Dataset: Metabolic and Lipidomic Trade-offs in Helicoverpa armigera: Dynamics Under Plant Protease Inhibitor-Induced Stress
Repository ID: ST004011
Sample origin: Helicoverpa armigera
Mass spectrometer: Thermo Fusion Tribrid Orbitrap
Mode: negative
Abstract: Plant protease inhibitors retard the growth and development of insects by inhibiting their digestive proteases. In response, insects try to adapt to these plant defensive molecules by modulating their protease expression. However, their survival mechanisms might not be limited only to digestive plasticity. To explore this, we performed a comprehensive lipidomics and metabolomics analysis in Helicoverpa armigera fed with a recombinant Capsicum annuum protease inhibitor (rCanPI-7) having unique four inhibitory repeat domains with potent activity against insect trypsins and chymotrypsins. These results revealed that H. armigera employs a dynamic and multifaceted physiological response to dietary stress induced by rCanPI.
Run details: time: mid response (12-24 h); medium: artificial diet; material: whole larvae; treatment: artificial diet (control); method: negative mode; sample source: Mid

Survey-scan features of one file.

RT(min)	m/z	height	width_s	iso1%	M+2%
10.82	1098.5118	3.6e4	9	44	-
10.82	571.4707	3.1e4	12	31	-
10.82	752.5243	2.8e4	12	45	-
10.82	952.5083	2.5e4	12	43	-
10.82	762.5753	1.8e4	11	-	-
10.82	668.4580	1.7e4	7	-	-
10.82	361.1638	1.5e4	14	-	-
10.82	316.9483	1.5e4	7	-	-
10.82	625.4155	1.5e4	12	-	-
10.82	756.5645	1.2e4	12	-	-
10.82	920.5666	1.1e4	18	-	-
10.82	625.5062	9.6e3	12	-	-
10.82	734.5377	9.4e3	12	-	-
10.85	849.5513	3.9e4	11	-	-
10.85	887.5679	3.8e4	20	-	-
10.85	854.5190	3.8e4	16	34	-
10.85	765.5784	3.3e4	12	43	-
10.85	790.5009	2.4e4	9	-	-
10.85	756.4814	2.2e4	11	32	-
10.85	815.5089	1.8e4	18	37	-
10.85	491.3606	1.4e4	28	-	-
10.85	580.4462	1.3e4	9	-	-
10.85	622.5068	1.2e4	21	-	-
10.85	613.4812	1.2e4	14	-	-
10.85	447.3854	1.1e4	14	-	-
10.85	339.3275	1.0e4	11	-	-
10.85	842.5555	1.0e4	25	-	-
10.88	772.4686	6.8e4	5	33	23
10.88	918.4723	5.6e4	7	37	-
10.88	615.4773	3.6e4	9	42	-
10.88	606.5210	2.7e4	20	-	-
10.88	840.4549	1.5e4	9	-	-
10.88	703.5665	9.2e3	9	-	-
10.91	770.5351	2.0e4	21	-	-
10.91	873.5723	9.6e3	14	-	-
10.94	708.8753	2.3e4	11	-	-
10.94	720.2194	2.3e4	12	-	-
10.94	774.5741	1.6e4	14	-	-
10.97	785.5743	6.6e4	9	-	-
10.97	725.5351	6.1e4	16	-	-
